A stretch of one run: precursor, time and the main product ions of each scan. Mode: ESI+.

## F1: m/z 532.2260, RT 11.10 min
- abundant: 358.3080
- less abundant: 360.3264	376.3216
- low abundance: 90.0460	113.9043	169.8274	223.8983

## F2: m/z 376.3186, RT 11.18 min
- abundant: 376.3194
- low abundance: 72.0143	99.0807	322.8255

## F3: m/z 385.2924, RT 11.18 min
- abundant: 217.0408	385.2927
- less abundant: 235.0495
- low abundance: 107.0865	156.1959	185.0134	199.0298	203.0245	287.2206

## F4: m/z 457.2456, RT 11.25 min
- abundant: 80.9486

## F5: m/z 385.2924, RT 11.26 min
- abundant: 385.2927
- low abundance: 58.0275	81.0046	84.9604	91.9784	95.0862	145.8761	145.9664	203.0228	217.0395	219.2174	269.7648	341.8468	375.1873

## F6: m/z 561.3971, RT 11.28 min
- abundant: 561.3978
- less abundant: 220.9347
- low abundance: 90.9775	141.1164	288.9222	483.2429	513.3754

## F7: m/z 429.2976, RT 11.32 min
- abundant: 429.3001
- less abundant: 90.9774	111.0449
- low abundance: 50.9092	51.0345	55.9605	58.0066	112.0481	146.9085	201.0200	217.2642	360.7303

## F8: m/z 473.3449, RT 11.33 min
- abundant: 473.3450
- less abundant: 343.1313
- low abundance: 50.9780	82.0102	90.9773	99.0726	131.0639	272.7748	340.7828	343.2238	357.0188	371.1579

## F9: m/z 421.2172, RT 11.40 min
- abundant: 156.0547
- less abundant: 89.0600	133.0871	184.0908	421.2209
- low abundance: 90.9772	394.3018

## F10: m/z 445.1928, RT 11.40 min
- abundant: 65.9253	90.9773	158.8252	244.9718	367.3570	381.2779	413.3063

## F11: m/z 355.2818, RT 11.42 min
- abundant: 355.2821
- low abundance: 95.0861	135.1183

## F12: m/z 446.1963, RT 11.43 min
- abundant: 53.9769	80.8733	100.9586	136.1164	145.1276	153.1415	370.0450	441.5255

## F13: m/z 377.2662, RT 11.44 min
- abundant: 89.0599
- less abundant: 84.9601	90.9773	93.9563	133.0869	214.9183	224.7510	232.9296
- low abundance: 62.0201	72.8751	90.0637	137.0838

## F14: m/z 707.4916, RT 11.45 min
- abundant: 707.4926
- low abundance: 53.9744	90.9771	181.8046	201.9228	220.9352	233.1194	288.9224	460.3633	504.1071	524.6529	528.2844	552.4301	630.2169	682.6661

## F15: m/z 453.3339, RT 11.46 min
- abundant: 453.3344
- less abundant: 435.3236
- low abundance: 200.2386	284.3334	285.2366	299.2617	394.3034	395.7393

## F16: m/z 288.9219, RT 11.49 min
- abundant: 90.9769	256.2636
- less abundant: 88.0765	257.2685
- low abundance: 102.0919

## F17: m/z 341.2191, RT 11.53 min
- abundant: 84.9590	312.2214	313.2247
- less abundant: 84.9623	294.2108	330.2320
- low abundance: 102.9695	295.2139	310.2059	331.2351

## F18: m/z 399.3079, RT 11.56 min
- abundant: 161.0297	399.3085
- low abundance: 133.0347	162.0305

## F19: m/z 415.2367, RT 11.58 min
- abundant: 313.2054
- less abundant: 295.1947	331.2159
- low abundance: 314.2086	327.2210

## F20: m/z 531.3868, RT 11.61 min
- abundant: 531.3873
- low abundance: 59.0427	62.9350	70.0222	88.0608	101.0031	112.9390	140.1441	313.2055	490.7906

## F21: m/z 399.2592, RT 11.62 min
- abundant: 161.0297
- less abundant: 133.0348
- low abundance: 162.0323

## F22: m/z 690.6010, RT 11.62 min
- abundant: 350.8954	353.2694	360.3235
- less abundant: 90.9773	220.9359	288.9236	357.1525
- low abundance: 155.0131	176.8113	186.2145	233.9356	240.0298	431.4951	617.1366

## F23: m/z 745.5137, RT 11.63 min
- abundant: 313.2052
- less abundant: 295.1945	331.2159	369.2310
- low abundance: 314.2107	327.2237	415.2398

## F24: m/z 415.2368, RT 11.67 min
- abundant: 313.2052
- less abundant: 295.1947	331.2158
- low abundance: 314.2085	327.2209

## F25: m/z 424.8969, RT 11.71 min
- abundant: 90.9769	220.9348
- less abundant: 357.1511
- low abundance: 96.0342	98.9409	151.1957	178.9084

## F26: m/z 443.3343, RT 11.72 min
- abundant: 443.3349
- less abundant: 90.9775	116.9933
- low abundance: 117.0861	131.0089	175.0351	222.1873	248.8580	345.8092	421.7951

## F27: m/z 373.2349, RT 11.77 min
- abundant: 90.9774	121.0657
- less abundant: 71.0752	169.0496	214.9809	268.8870	315.9599

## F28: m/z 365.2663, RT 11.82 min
- abundant: 320.2260	338.2370
- less abundant: 84.9604	336.2212
- low abundance: 318.2132

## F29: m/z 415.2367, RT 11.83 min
- abundant: 313.2054
- less abundant: 295.1947	331.2159
- low abundance: 314.2088	327.2210

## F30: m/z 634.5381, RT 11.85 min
- abundant: 304.2614	353.2665
- less abundant: 354.2701

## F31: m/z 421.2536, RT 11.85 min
- abundant: 90.9769
- less abundant: 182.9508	353.2694

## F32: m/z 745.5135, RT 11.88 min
- abundant: 313.2052
- less abundant: 295.1945	331.2157	369.2313
- low abundance: 314.2086	327.2209	387.2422	415.2368

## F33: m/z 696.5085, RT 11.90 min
- abundant: 313.2053
- less abundant: 295.1946	331.2159	369.2314
- low abundance: 314.2085	327.2211	338.2367	366.2319	415.2371

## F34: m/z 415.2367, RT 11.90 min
- abundant: 313.2053
- less abundant: 295.1947	327.2209	331.2158
- low abundance: 149.0123	314.2086	345.2316

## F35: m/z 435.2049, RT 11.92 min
- abundant: 152.9856	168.9807	196.9753
- less abundant: 150.9706	150.9911	166.9860	172.9917	175.0071	183.0490	191.0022	194.9812	313.2767
- low abundance: 61.0853	95.0861	170.9969	176.9873	197.0648	205.0178	291.3465	334.0267	363.7633	382.6802

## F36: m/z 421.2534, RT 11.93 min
- abundant: 90.9769
- less abundant: 182.9509	353.2664
- low abundance: 318.2030

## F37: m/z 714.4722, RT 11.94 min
- abundant: 212.0495	226.0652	240.0809	310.1591	311.1671	313.2740	329.1775
- less abundant: 95.0857	159.9819	170.0026	173.9976	184.0183	188.0131	198.0338	202.0288	254.0964	257.2480	268.1124	308.1437	309.1514	343.1938	347.1880	385.2050	403.2148
- low abundance: 109.1021	266.1714	312.1764	314.2801

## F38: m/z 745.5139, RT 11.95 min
- abundant: 313.2053
- less abundant: 295.1946	331.2157	369.2314
- low abundance: 314.2086	327.2209	387.2421	415.2370

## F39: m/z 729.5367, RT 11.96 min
- abundant: 161.0296	371.2644	399.2594
- less abundant: 315.2384	333.2491	372.2668	609.4949
- low abundance: 143.0192	313.2741	353.2543	400.2629

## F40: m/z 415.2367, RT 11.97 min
- abundant: 295.1948	313.2054
- less abundant: 331.2159
- low abundance: 314.2087	327.2209

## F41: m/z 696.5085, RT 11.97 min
- abundant: 313.2052
- less abundant: 295.1945	327.2209	331.2159	369.2316
- low abundance: 314.2083	338.2372	366.2320	415.2370

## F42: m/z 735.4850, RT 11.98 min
- abundant: 313.2051
- less abundant: 295.1946	331.2159	369.2317	387.2421
- low abundance: 314.2113	327.2200

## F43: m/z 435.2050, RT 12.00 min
- abundant: 152.9857	168.9803	196.9759
- less abundant: 150.9911	166.9855	175.0068	176.9867	179.0019	189.0076	191.0023	194.9808	211.0797	313.2761
- low abundance: 100.8675	106.9442	109.1021	170.9970	178.9661	187.0070	190.8860	205.0181	206.9970	215.0992	268.0920	314.2792

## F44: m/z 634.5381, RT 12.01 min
- abundant: 353.2665
- less abundant: 304.2613
- low abundance: 354.2694

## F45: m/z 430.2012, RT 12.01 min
- abundant: 145.9662	151.9768	159.9818	164.9847	173.9976	184.0184	188.0132	191.9731	192.9796	198.0340	212.0496	226.0650	329.1776
- less abundant: 95.0864	127.9920	133.9662	146.9743	148.9910	160.9534	161.9621	163.9768	170.0026	202.0303	240.0808	254.0968	309.1518	311.1671	313.2737

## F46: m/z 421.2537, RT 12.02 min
- abundant: 90.9769
- less abundant: 182.9509	301.2137	353.2693
- low abundance: 318.2035

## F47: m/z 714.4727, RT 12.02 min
- abundant: 310.1592	311.1669	313.2741	329.1777
- less abundant: 95.0864	159.9820	170.0028	173.9976	184.0184	188.0133	198.0340	202.0287	212.0497	226.0653	240.0810	254.0966	268.1123	308.1436	347.1884	385.2057	403.2141
- low abundance: 109.1022	257.2480	266.1715	309.1515	312.1762	343.1965	358.2201

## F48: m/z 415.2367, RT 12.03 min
- abundant: 313.2053
- less abundant: 295.1947	331.2159
- low abundance: 314.2086	327.2209

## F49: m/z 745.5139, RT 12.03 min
- abundant: 313.2053
- less abundant: 295.1946	331.2158	369.2315
- low abundance: 314.2086	327.2210	387.2420	415.2369

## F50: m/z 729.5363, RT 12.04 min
- abundant: 161.0296	371.2645
- less abundant: 313.2761	315.2385	333.2490	372.2692	399.2591
- low abundance: 143.0201	609.5018

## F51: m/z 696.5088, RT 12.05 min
- abundant: 313.2051
- less abundant: 295.1944	331.2153	369.2316
- low abundance: 327.2237	415.2396

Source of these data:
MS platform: Thermo Fusion
This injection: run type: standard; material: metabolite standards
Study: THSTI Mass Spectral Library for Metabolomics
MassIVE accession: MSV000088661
